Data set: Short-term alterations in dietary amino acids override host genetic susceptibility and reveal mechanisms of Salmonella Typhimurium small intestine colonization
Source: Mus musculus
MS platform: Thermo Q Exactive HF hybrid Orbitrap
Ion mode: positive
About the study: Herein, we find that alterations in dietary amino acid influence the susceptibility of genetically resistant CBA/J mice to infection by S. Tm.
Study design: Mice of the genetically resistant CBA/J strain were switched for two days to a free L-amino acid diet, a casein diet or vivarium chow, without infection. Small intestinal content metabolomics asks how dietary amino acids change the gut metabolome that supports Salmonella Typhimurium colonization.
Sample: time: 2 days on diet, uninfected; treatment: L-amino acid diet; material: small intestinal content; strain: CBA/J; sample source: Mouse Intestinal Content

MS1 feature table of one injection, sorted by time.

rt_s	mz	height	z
476	459.1970	3.8e5	1
476	191.1026	7.1e5	-
476	357.2493	7.8e5	-
476	266.1232	1.7e6	1
476	287.1170	1.6e6	-
476	88.0397	4.4e5	-
476	468.2563	4.2e5	-
477	660.4286	3.7e5	-
477	572.1497	3.6e5	-
477	229.1182	1.1e6	1
477	333.1918	6.8e5	1
477	92.0372	4.5e5	-
477	206.1023	9.6e5	-
477	631.3769	5.8e5	1
477	529.2026	5.6e5	-
477	200.1029	4.7e5	1
477	352.1976	3.4e5	1
478	492.2416	2.1e6	2
478	396.1851	8.7e5	1
478	374.2031	8.4e5	1
478	432.1697	4.9e5	-
478	157.1084	3.6e5	-
478	218.1135	2.8e6	1
478	199.0825	5.1e5	-
478	258.1016	3.6e5	-
478	200.1029	5.9e5	1
478	365.1052	1.6e6	-
479	591.3497	8.5e5	1
479	360.1496	7.0e5	1
479	104.1070	6.2e5	-
479	263.1349	4.0e5	1
479	424.1710	7.1e5	1
479	369.0782	6.6e5	1
479	314.1094	4.9e5	-
479	368.2289	3.8e5	1
479	219.0975	6.5e5	-
479	303.1449	4.3e5	-
480	280.0919	1.7e6	1
480	405.1977	3.0e5	1
480	359.2398	3.3e5	-
481	426.1601	3.6e5	-
481	426.2230	4.0e5	1
481	356.1813	1.4e6	1
481	155.0427	5.9e5	-
482	294.1811	1.4e6	1
482	745.8268	3.6e5	2
482	490.1916	1.6e6	-
482	112.0867	4.3e5	-
482	343.1609	3.8e5	1
482	154.1338	5.2e5	1
482	155.0427	7.4e5	-
483	87.0556	5.0e5	-
483	155.0427	6.3e5	-
483	322.1871	1.3e6	1
483	219.1339	9.6e5	-
483	102.1278	4.4e5	-
484	260.1968	3.4e6	1
484	491.1951	4.3e5	-
484	361.1825	2.3e6	1
484	286.1395	4.5e5	-
485	361.1716	1.8e6	1
485	359.2649	1.0e6	1
485	95.0606	2.8e6	-
485	177.0870	1.3e6	1
486	231.1451	2.3e6	1
486	411.2347	1.3e6	1
486	182.0925	6.2e5	1
486	298.1032	7.3e5	1
487	441.2163	5.5e5	1
487	340.1977	4.1e5	1
487	269.1607	1.0e6	1
487	290.1039	3.4e5	-
487	83.0608	3.6e5	-
488	398.2396	1.4e6	2
488	795.4716	6.9e5	1
488	226.0797	4.9e5	1
489	319.1399	1.7e6	1
489	230.1135	5.2e5	1
489	204.0979	1.1e6	1
489	333.1918	7.1e5	-
490	288.2028	3.3e6	1
490	198.0849	4.2e5	-
490	402.1981	3.5e5	1
490	162.0761	1.7e6	-
491	159.0765	1.4e6	1
491	221.1132	5.9e5	-
491	176.1030	2.8e6	1
491	490.2504	3.1e5	1
491	437.2505	1.5e6	1
491	326.1821	1.2e6	1
491	508.2612	6.2e5	-
491	323.1017	5.5e5	1
491	585.3717	3.3e5	1
493	260.1969	1.8e6	1
493	229.1296	1.2e6	1
493	473.3081	1.3e6	1
493	692.3722	1.1e6	1
493	319.1610	6.5e5	-
493	494.8115	3.9e5	-
493	346.6897	3.3e5	-
494	102.1278	4.3e5	-
494	405.1978	5.8e5	-
494	179.1026	5.7e5	-
495	379.1209	4.9e5	-
495	678.3816	3.9e5	1
495	274.2124	2.1e6	-
496	179.1027	7.4e5	1
496	363.1759	3.6e5	1
496	494.8114	3.1e5	-
496	331.2337	2.5e6	1
496	294.1811	1.9e6	1
496	144.0656	7.3e5	-
496	365.1738	5.8e5	1
497	180.0867	3.2e6	1
497	282.1087	3.2e5	-
497	219.0976	1.9e6	1
497	545.3040	1.1e6	1
497	446.2970	4.8e5	1
497	85.0288	4.2e5	-
497	97.0286	3.5e5	-
498	359.2399	3.2e6	1
498	365.1052	7.9e5	-
498	216.0632	6.8e5	1
498	532.2875	4.4e5	1
498	145.0496	3.8e5	-
498	772.3466	3.3e5	1
498	269.1607	1.7e6	-
498	317.2181	7.8e5	-
498	441.1548	4.4e5	1
498	282.1254	3.6e5	-
498	274.0895	4.3e5	-
499	345.2242	5.6e5	1
499	686.2622	3.2e5	-
499	612.8560	5.2e5	2
499	219.1339	1.1e6	1
500	177.0870	6.8e5	-
500	155.0927	4.1e5	-
500	456.2072	1.5e6	1
501	282.1089	5.0e5	-
501	292.0846	3.7e5	-
501	276.1190	4.1e5	-
501	356.1925	4.0e5	1
501	383.2034	8.9e5	-
501	474.2920	3.4e5	-
501	348.1399	3.1e5	-
501	118.0861	8.8e5	1
501	541.1553	3.6e5	-
502	732.3374	1.1e6	2
502	432.1698	9.1e5	1
502	708.8771	6.6e5	2
502	205.0819	6.4e5	-
502	347.1559	4.0e5	-
502	623.3396	3.8e5	1
502	260.1968	2.5e6	1
502	142.0975	5.8e5	-
503	340.1977	6.6e5	1
503	152.1271	3.4e5	-
503	249.1080	1.0e6	-
503	733.3401	3.2e5	-
503	231.0975	1.2e6	1
504	277.1029	3.3e5	-
504	187.1441	4.5e5	1
504	175.1441	3.8e5	-
504	203.1503	2.0e6	1
505	428.2194	9.4e5	2
505	326.1555	7.9e5	-
505	397.2192	5.2e5	1
506	134.0447	3.1e6	-
506	409.2443	3.2e5	1
506	481.2138	3.2e5	-
506	360.1497	2.9e6	1
506	376.1711	9.9e5	-
506	403.1933	6.1e5	1
506	279.1549	3.8e5	-
506	515.3298	3.7e5	1
506	412.1447	3.6e5	-
506	302.2437	3.4e6	1
506	558.3608	5.4e5	1
507	218.1135	9.6e5	-
507	204.0979	7.6e5	-
507	248.1240	2.4e6	1
508	186.0873	3.0e5	-
508	282.1089	6.9e5	-
508	247.1005	3.6e5	-
508	374.2395	6.9e5	1
508	265.1110	2.7e6	1
508	116.0341	1.6e6	-
508	361.2442	9.3e5	1
508	331.2337	8.3e5	1
508	186.0761	5.7e5	-
508	490.1764	5.5e5	-
508	187.0714	3.6e5	-
509	204.0979	1.3e6	-
509	118.0861	8.1e5	-
509	88.0397	2.8e6	1
509	116.0341	1.6e6	1
509	287.1348	1.2e6	1
509	74.0236	1.1e6	-
509	476.1607	9.0e5	1
509	70.5280	6.6e5	-
509	216.0867	5.9e5	1
509	682.2861	4.7e5	2
510	284.1219	1.5e6	1
510	246.0972	3.1e6	-
510	70.5286	3.4e5	-
510	276.1190	1.0e6	1
510	351.1582	5.8e5	1
510	326.1821	5.2e5	1
511	116.0341	1.4e6	-
511	348.1399	4.6e5	-
511	253.1110	1.4e6	-
511	345.2493	5.5e5	-
512	417.2453	1.5e6	1
512	205.0819	1.3e6	-
512	118.0861	7.7e5	-
512	400.2397	7.5e5	3
513	305.1453	9.4e5	-
513	440.1661	3.2e5	-
513	446.2970	4.1e5	1
514	205.0819	1.9e6	-
514	144.6178	5.6e5	-
514	571.3196	7.2e5	1
514	475.2411	5.2e5	-
514	282.1100	4.1e5	-
514	282.1096	4.0e5	-
514	375.2236	2.0e6	1
514	317.2181	8.8e5	1
515	877.4407	4.2e5	-
515	384.1874	7.2e5	-
515	118.0861	8.4e5	-
515	202.0710	5.6e5	-
515	278.1531	3.3e5	-
515	439.2241	9.3e5	2
516	288.2280	1.2e6	-
516	802.4661	3.3e5	-
516	401.7368	3.6e5	-
517	274.1872	2.1e6	-
517	585.3295	1.4e6	2
517	207.0976	1.0e6	-
517	206.6536	3.1e5	-
517	179.1285	1.1e6	-
517	408.2239	5.3e5	1
517	216.0867	4.7e5	-
517	282.1109	3.4e5	-
517	490.2869	3.2e5	-
517	238.0921	3.4e6	-
517	206.1520	1.3e6	-
518	134.0448	2.9e6	-
518	347.2287	5.6e5	1
518	168.0768	9.8e5	-
518	225.1233	8.0e5	1
518	389.2391	5.3e5	1
518	202.0710	7.5e5	-
518	451.2297	6.9e5	-
518	795.3990	3.4e5	1
518	334.1242	3.2e5	-
519	187.1260	2.9e6	2
519	179.1285	2.1e6	-
519	170.0924	5.2e5	1
519	235.0924	4.4e5	1
519	260.0740	3.9e5	-
519	234.1083	1.2e6	-
519	206.1520	1.1e6	2
520	187.1260	3.1e6	2
520	332.1562	1.5e6	1
520	248.1241	8.3e5	1
520	375.2347	5.0e5	1
520	444.1709	5.9e5	1
520	433.7217	3.1e5	-
521	388.2550	3.8e5	1
521	332.0949	2.0e6	-
521	319.1399	7.6e5	-
521	206.1520	6.4e5	-
521	474.1638	4.9e5	-
521	374.2398	4.7e5	-
521	444.2814	3.5e5	1
522	402.2457	7.0e5	1
522	460.2762	3.7e5	1
522	416.2613	3.0e6	1
523	339.1853	3.2e5	-
523	309.1290	1.0e6	-
523	349.1602	9.4e5	1
523	290.0844	8.7e5	-
523	185.1285	5.4e5	-
523	246.1812	2.8e6	1
524	338.1819	1.7e6	-
524	358.2526	1.6e6	-
524	356.1925	4.7e5	1
524	426.2091	5.2e5	1
524	189.1346	4.0e5	-
524	412.2187	1.3e6	1
524	581.3291	3.3e5	-
524	202.0710	9.8e5	-
524	369.2494	6.0e5	1
525	188.1393	3.9e5	-
525	317.2181	9.0e5	1
525	269.1127	3.9e5	1
525	126.0913	4.5e5	-
525	161.1285	1.6e6	-
526	118.0861	9.2e5	-
526	143.1179	3.1e5	-
526	351.1759	4.8e5	-
527	310.0958	3.2e6	1
527	84.0447	5.4e5	-
527	575.1804	4.6e5	1
527	278.1531	5.7e5	-
527	223.1665	5.5e5	-
527	148.0604	8.0e5	1
527	553.1985	2.7e6	1
528	179.6301	6.7e5	-
528	130.0499	5.8e5	-
528	84.0447	6.0e5	-
528	544.1983	4.4e5	-
528	445.2766	4.2e5	-
528	278.1003	3.9e5	-
528	304.1501	2.2e6	1
528	163.0713	4.8e5	-
528	299.0848	9.6e5	1
528	276.1189	9.3e5	-
529	205.0819	1.7e6	-
529	308.0909	7.0e5	-
529	262.1033	7.9e5	1
529	586.2087	5.8e5	-
529	204.0979	5.7e5	-
530	347.2286	6.5e5	1
530	326.1820	4.4e5	1
530	310.1756	8.0e5	1
530	365.1817	5.5e5	1
530	205.0819	2.3e6	1
530	272.1351	1.2e6	1
530	329.1092	8.6e5	-
530	304.1612	4.5e5	1
530	571.3448	4.3e5	1
530	310.1022	3.1e5	-
530	330.1017	3.2e5	1
531	564.3137	3.7e5	1
532	360.1497	8.3e5	1
532	319.1610	3.4e5	-
532	374.2395	1.6e6	1
533	388.2551	1.3e6	-
533	415.1933	1.9e6	1
533	234.1084	6.5e5	1
533	438.2345	4.4e5	1
533	249.1081	1.7e6	1
534	389.2391	3.8e5	1
534	347.1559	3.3e5	-
534	275.1348	2.8e6	1
534	259.1400	8.1e5	-
534	383.2034	3.1e5	-
535	444.2582	4.8e5	-
535	202.0710	1.3e6	-
535	317.2181	8.5e5	1
535	418.2657	4.6e5	-
535	619.3480	3.3e5	2
536	72.0807	3.3e5	-
537	305.1453	4.1e5	-
538	476.2713	8.3e5	-
538	531.3135	6.6e5	1
538	303.2024	5.5e5	1
538	481.2138	1.1e6	1
538	663.3106	1.1e6	2
538	425.2391	8.6e5	1
538	335.1557	8.2e5	1
538	310.1046	5.1e5	-
538	290.0844	1.1e6	-
539	375.2348	2.2e6	-
539	161.1285	1.4e6	1
539	389.6898	3.8e5	2
539	342.1392	1.3e6	1
539	268.0942	3.1e5	-
540	376.2380	3.8e5	-
540	144.1019	3.6e5	-
540	494.1735	3.2e5	-
540	202.0710	1.5e6	-
540	162.0761	6.9e5	1
540	310.1023	4.5e5	-
540	260.0739	3.5e5	-
540	118.0861	9.1e5	-
540	172.0604	3.3e5	-
541	361.2079	3.5e5	1
541	410.7246	3.2e5	2
541	246.1812	2.8e6	1
541	488.7276	1.2e6	2
541	268.0939	3.0e5	-
542	272.1716	2.9e6	-
542	276.1917	3.4e5	-
542	221.0849	1.7e6	1
543	403.2549	4.4e5	-
543	202.0710	1.6e6	1
543	234.1085	5.1e5	1
543	371.2287	4.3e5	-
543	239.0954	6.8e5	-
543	193.0820	5.7e5	-
543	361.2443	4.8e5	1
543	356.1927	3.8e5	1
543	273.1748	3.7e5	-
543	311.1111	3.6e5	-
543	268.1111	3.5e5	-
543	262.1033	3.3e5	-
543	252.0959	3.1e5	-
